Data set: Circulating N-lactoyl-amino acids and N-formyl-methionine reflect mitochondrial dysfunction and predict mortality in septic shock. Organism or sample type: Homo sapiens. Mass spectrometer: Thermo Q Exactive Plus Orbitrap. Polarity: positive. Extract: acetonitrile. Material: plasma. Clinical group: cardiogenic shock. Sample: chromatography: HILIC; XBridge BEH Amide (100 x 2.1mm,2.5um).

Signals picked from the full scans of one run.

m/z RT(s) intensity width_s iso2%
232.044 315 5.3e4 7 -
760.584 315 5.3e4 6 -
120.056 315 4.7e4 15 -
172.097 315 4.3e4 10 -
176.092 315 4.0e4 11 -
154.061 315 3.7e4 11 -
194.102 317 7.9e5 7 -
334.139 317 4.9e5 6 -
215.139 317 4.8e5 20 -
205.118 317 4.4e5 7 -
285.156 317 3.6e5 5 -
262.128 317 2.7e5 6 -
74.024 317 1.1e5 9 -
208.100 317 9.2e4 6 -
258.108 317 8.9e4 6 -
227.139 317 8.0e4 6 -
265.031 317 7.9e4 5 -
208.118 317 7.4e4 5 -
72.044 317 6.4e4 24 -
222.097 317 3.7e4 5 -
245.161 318 5.9e5 6 -
310.150 318 3.2e5 5 -
210.062 318 3.0e5 6 -
337.064 318 2.6e5 7 -
316.170 318 1.7e5 5 -
170.033 318 1.6e5 5 -
139.098 318 1.2e5 8 -
227.103 318 1.1e5 7 -
337.142 318 1.1e5 14 -
213.123 318 1.0e5 6 -
152.009 318 6.6e4 5 -
196.097 318 3.7e4 5 -
346.222 319 2.2e5 5 -
149.023 319 1.7e5 61 -
228.098 319 7.4e4 5 -
469.244 319 7.4e4 7 -
192.102 319 6.3e4 10 -
230.139 319 4.9e4 7 -
252.143 319 4.4e4 7 -
118.091 319 4.2e4 6 -
225.207 319 4.0e4 7 -
130.159 319 3.8e4 10 -
148.043 320 8.8e5 5 5
88.076 320 5.9e5 35 -
417.198 320 5.1e5 6 -
233.063 320 3.5e5 8 -
344.207 320 1.3e5 7 -
173.056 320 1.2e5 5 -
175.144 320 9.7e4 6 -
101.035 320 4.0e4 12 -
190.119 320 3.8e4 6 -
89.071 320 3.8e4 10 -
212.999 321 7.2e5 4 -
93.065 321 3.8e5 6 -
381.028 321 3.1e5 4 -
159.076 321 2.9e5 5 -
407.221 321 1.8e5 5 -
75.055 321 1.8e5 13 -
403.009 321 1.8e5 4 -
353.124 321 9.5e4 5 -
378.139 321 8.7e4 5 -
76.076 321 8.6e4 9 -
177.087 321 7.4e4 8 -
187.144 321 5.5e4 6 -
73.076 321 3.9e4 12 -
273.108 323 7.5e5 4 -
219.027 323 6.8e5 4 -
225.047 323 4.2e5 4 -
228.973 323 4.0e5 5 -
245.107 323 2.6e5 4 -
200.128 323 2.2e5 5 -
147.022 323 1.9e5 5 -
230.186 323 1.7e5 9 -
375.098 323 1.3e5 8 -
97.076 323 1.2e5 5 -
160.108 323 1.0e5 6 -
104.992 323 6.7e4 10 -
129.066 324 4.9e5 26 -
244.947 324 4.2e5 8 -
282.903 324 3.3e5 5 -
230.175 324 3.1e5 6 -
178.119 324 1.6e5 4 -
203.139 324 1.4e5 4 -
176.128 324 1.0e5 6 -
218.042 324 8.6e4 6 -
158.021 325 8.1e5 5 -
476.744 325 1.9e5 5 -
146.118 325 1.3e5 5 -
198.053 326 5.5e5 5 -
376.788 326 4.0e5 6 -
316.785 326 2.5e5 6 -
120.966 326 2.4e5 13 -
370.754 326 1.3e5 5 -
378.786 326 1.2e5 5 -
214.084 328 3.6e5 6 -
668.736 328 3.0e5 14 -
136.887 328 2.8e5 10 -
267.111 328 2.7e5 13 -
376.806 328 2.7e5 15 -
474.765 328 2.2e5 8 -
191.982 328 2.2e5 7 -
706.694 328 2.0e5 12 -
114.893 328 1.9e5 14 -
242.079 328 1.9e5 6 -
510.741 328 1.6e5 6 -
414.762 328 1.6e5 6 -
632.759 328 1.6e5 9 -
454.832 328 1.4e5 12 -
572.741 328 1.4e5 14 -
279.110 328 8.6e4 12 -
234.798 328 8.6e4 13 -
96.934 328 6.2e4 6 -
628.803 329 9.4e5 12 -
318.878 329 9.2e5 9 -
374.809 329 7.7e5 15 -
472.785 329 7.6e5 7 -
530.827 329 7.5e5 12 48
112.896 329 7.2e5 13 -
532.845 329 6.9e5 9 -
414.897 329 6.9e5 10 -
194.905 329 6.1e5 13 -
630.824 329 6.0e5 7 -
822.779 329 6.0e5 8 63
584.814 329 5.7e5 10 -
276.850 329 5.6e5 14 -
434.867 329 5.5e5 9 -
630.802 329 5.2e5 10 -
220.901 329 4.8e5 13 -
428.795 329 4.6e5 7 -
630.781 329 4.6e5 14 -
388.860 329 4.4e5 12 -
960.691 329 4.1e5 8 -
570.761 329 3.6e5 6 -
256.982 329 3.6e5 7 -
474.783 329 3.6e5 14 -
512.874 329 3.4e5 7 -
586.812 329 3.3e5 10 -
84.911 329 3.3e5 15 -
166.951 329 3.1e5 9 -
532.806 329 3.1e5 6 -
376.825 329 3.0e5 13 -
766.712 329 2.9e5 7 -
608.718 329 2.7e5 6 64
356.855 329 2.5e5 9 -
920.755 329 2.5e5 6 -
687.724 329 2.4e5 8 -
804.671 329 2.4e5 7 -
736.712 329 2.3e5 3 -
610.851 329 2.3e5 6 -
138.933 329 2.3e5 13 -
526.772 329 2.1e5 8 -
638.739 329 2.1e5 3 -
320.877 329 2.1e5 12 -
632.783 329 2.1e5 12 -
716.745 329 2.0e5 5 -
416.855 329 2.0e5 9 -
169.960 329 1.9e5 8 -
514.872 329 1.9e5 7 -
98.926 329 1.8e5 15 -
222.900 329 1.8e5 10 -
263.002 329 1.8e5 10 -
624.749 329 1.8e5 7 -
140.942 329 1.7e5 12 -
416.895 329 1.7e5 10 -
514.832 329 1.6e5 9 -
432.851 329 1.6e5 12 -
355.012 329 1.5e5 6 -
308.849 329 1.5e5 10 -
315.879 329 1.4e5 10 -
236.903 329 1.4e5 10 -
612.809 329 1.3e5 7 -
276.868 329 1.3e5 10 -
617.771 329 1.3e5 7 -
83.222 329 1.2e5 9 -
534.785 329 1.1e5 5 -
276.908 329 1.1e5 5 -
434.829 329 8.8e4 5 -
182.888 329 8.4e4 7 -
392.968 329 7.0e4 6 -
334.873 330 1.0e6 13 35
862.714 330 5.3e5 9 56
77.927 330 4.6e5 12 -
265.035 330 2.8e5 5 -
962.688 330 2.8e5 8 -
294.879 330 2.8e5 14 -
474.802 330 2.2e5 10 -
806.669 330 1.9e5 5 -
670.759 330 1.7e5 10 -
588.751 330 1.4e5 9 -
86.909 330 1.4e5 15 -
209.975 330 1.3e5 6 -
534.805 330 1.3e5 12 -
618.769 330 1.2e5 10 -
572.780 330 1.2e5 12 -
902.648 330 1.2e5 9 -
722.725 330 1.2e5 12 -
826.776 330 1.1e5 8 -
637.739 330 9.4e4 9 -
434.849 330 7.4e4 5 -
207.977 331 8.4e5 7 -
121.923 331 3.9e5 14 -
756.838 331 3.8e5 7 -
753.828 331 2.4e5 6 -
695.785 331 2.2e5 6 -
94.933 331 2.0e5 14 -
894.750 331 2.0e5 5 -
123.920 331 1.5e5 12 -
768.715 331 1.3e5 9 -
700.796 331 1.1e5 5 -
305.955 331 1.1e5 7 -
79.925 331 7.6e4 12 -
396.967 332 8.9e5 6 -
319.910 332 8.4e5 7 -
404.866 332 8.0e5 6 -
687.888 332 7.4e5 6 -
660.862 332 7.3e5 7 -
224.943 332 7.3e5 7 -
234.908 332 6.2e5 13 -
589.911 332 6.0e5 6 -
690.898 332 5.8e5 6 -
401.856 332 5.7e5 7 -
390.947 332 5.1e5 5 -
491.934 332 4.8e5 6 -
689.888 332 4.7e5 5 -
292.970 332 4.6e5 5 -
221.933 332 4.5e5 7 -
592.921 332 4.4e5 6 -
502.843 332 4.0e5 6 -
306.889 332 3.8e5 7 -
324.918 332 3.7e5 6 -
494.944 332 3.4e5 6 -
395.955 332 3.4e5 5 -
684.878 332 2.9e5 6 -
321.908 332 2.9e5 5 -
499.832 332 2.8e5 6 -
297.978 332 2.8e5 5 -
692.897 332 2.8e5 5 -
366.911 332 2.7e5 6 -
758.838 332 2.5e5 6 -
406.864 332 2.5e5 7 -
591.910 332 2.4e5 6 -
698.797 332 2.4e5 6 -
586.901 332 2.3e5 5 -
785.864 332 2.3e5 5 -
368.926 332 2.2e5 6 -
594.919 332 2.2e5 5 -
562.863 332 2.2e5 7 -
172.973 332 2.2e5 6 -
796.774 332 2.1e5 6 -
600.820 332 2.0e5 6 -
854.814 332 2.0e5 5 -
662.861 332 1.9e5 6 -
564.882 332 1.8e5 6 -
403.853 332 1.7e5 7 -
518.874 332 1.7e5 7 -
493.932 332 1.7e5 5 -
420.897 332 1.7e5 5 -
504.841 332 1.6e5 6 -
365.916 332 1.6e5 6 -
464.887 332 1.5e5 6 -
466.904 332 1.4e5 7 -
348.957 332 1.4e5 6 -
515.864 332 1.4e5 8 -
788.874 332 1.4e5 5 -
851.805 332 1.4e5 5 -
559.853 332 1.3e5 6 -
657.828 332 1.3e5 6 -
153.003 332 1.2e5 5 -
634.783 332 1.2e5 9 -
662.817 332 1.1e5 5 -
616.851 332 1.1e5 5 -
270.950 332 1.1e5 6 -
629.805 332 1.1e5 12 -
308.887 332 8.9e4 5 -
376.018 333 6.7e5 5 -
136.947 333 6.4e5 12 -
373.008 333 4.2e5 5 -
539.935 333 4.1e5 7 -
473.995 333 3.0e5 5 -
136.958 333 2.8e5 6 -
303.879 333 2.5e5 7 -
363.901 333 2.1e5 6 -
443.956 333 2.0e5 7 -
176.886 333 1.8e5 14 -
417.887 333 1.6e5 6 -
362.855 333 1.4e5 7 -
597.809 333 1.3e5 6 -
176.863 333 1.2e5 10 -
119.927 333 6.7e4 8 -
441.958 334 8.8e5 6 -
305.965 334 7.4e5 5 -
176.869 334 6.0e5 13 -
308.984 334 5.6e5 5 -
209.987 334 5.5e5 5 -
213.005 334 4.4e5 5 -
152.022 334 4.3e5 6 -
279.051 334 3.1e5 5 -
155.041 334 3.1e5 5 -
403.942 334 3.1e5 5 -
637.911 334 2.9e5 5 -
138.934 334 2.4e5 12 -
136.888 334 2.3e5 10 -
109.917 334 2.3e5 14 -
541.933 334 2.1e5 5 -
210.047 334 1.9e5 9 -
124.923 334 1.9e5 16 -
504.822 334 1.6e5 6 -
338.002 334 1.6e5 7 -
571.971 334 1.5e5 5 -
301.970 334 1.2e5 9 -
390.859 334 1.2e5 10 -
180.878 334 1.0e5 14 -
177.879 336 7.4e5 15 -
138.919 336 6.4e5 16 -
136.994 336 2.9e5 12 -
227.949 336 2.1e5 6 -
241.095 337 4.6e5 6 -
203.139 337 4.2e5 8 -
79.990 337 1.3e5 15 -
338.832 337 1.0e5 18 -
152.037 337 8.9e4 5 -
396.022 338 8.7e5 5 -
208.118 338 8.0e5 6 -
151.144 338 7.9e5 5 -
405.078 338 7.5e5 5 -
118.061 338 6.8e5 6 -
276.832 338 6.7e5 8 -
178.951 338 5.8e5 6 -
412.764 338 3.6e5 8 -
316.785 338 3.4e5 8 -
474.765 338 2.8e5 6 -
201.066 338 2.6e5 6 -
300.043 338 2.6e5 6 -
276.928 338 2.3e5 5 -
378.785 338 2.1e5 7 -
234.840 338 2.1e5 8 -
670.715 338 1.8e5 15 -
398.020 338 1.6e5 5 -
251.019 338 1.6e5 6 -
476.762 338 1.4e5 8 -
314.787 339 9.4e5 8 -
232.842 339 8.0e5 9 -
376.787 339 4.4e5 8 -
213.063 339 2.7e5 7 -
288.075 339 2.3e5 5 -
293.954 339 2.2e5 5 -
414.743 339 2.0e5 6 -
278.830 339 2.0e5 7 -
476.744 339 1.9e5 5 -
205.086 339 1.5e5 8 -
370.753 339 1.4e5 8 -
514.699 339 1.4e5 5 -
416.741 339 1.1e5 6 -
478.742 339 1.1e5 5 -
222.940 340 1.0e6 5 -
175.108 340 5.9e5 6 -
522.278 340 5.6e5 5 -
233.933 340 4.1e5 5 -
246.237 340 3.9e5 5 -
197.975 340 3.4e5 6 -
392.967 340 3.3e5 5 -
85.028 340 1.9e5 5 -
576.699 340 1.8e5 5 -
85.040 340 1.0e5 9 -
74.060 341 9.1e5 7 -
172.166 341 8.0e5 6 -
102.091 341 7.7e5 7 -
237.181 341 6.0e5 5 -
355.011 341 5.6e5 6 -
103.039 341 4.4e5 5 -
124.087 341 4.1e5 14 -
111.148 341 2.6e5 6 -
178.086 341 1.7e5 5 -
100.112 341 1.3e5 5 -
116.107 341 1.2e5 5 -
91.054 341 1.0e5 21 -
180.087 341 8.0e4 11 -
118.086 343 6.6e5 7 -
132.102 343 3.8e5 5 -
76.039 344 7.2e5 6 -
274.910 344 5.3e5 7 -
339.038 344 4.6e5 5 -
472.939 345 9.7e5 3 -
134.019 345 8.9e5 6 -
78.046 345 8.8e5 7 -
137.029 345 8.7e5 6 -
554.942 345 8.1e5 7 -
282.071 345 8.0e5 5 -
348.100 345 7.1e5 3 -
122.964 345 7.0e5 6 -
301.990 345 6.4e5 5 -
156.042 345 6.2e5 12 -
419.038 345 5.2e5 5 -
166.084 345 4.4e5 38 -
299.984 345 4.2e5 5 -
246.032 345 3.6e5 5 -
361.019 345 2.3e5 7 -
614.028 346 1.0e6 6 -
366.012 346 1.0e6 7 -
612.021 346 8.2e5 6 -
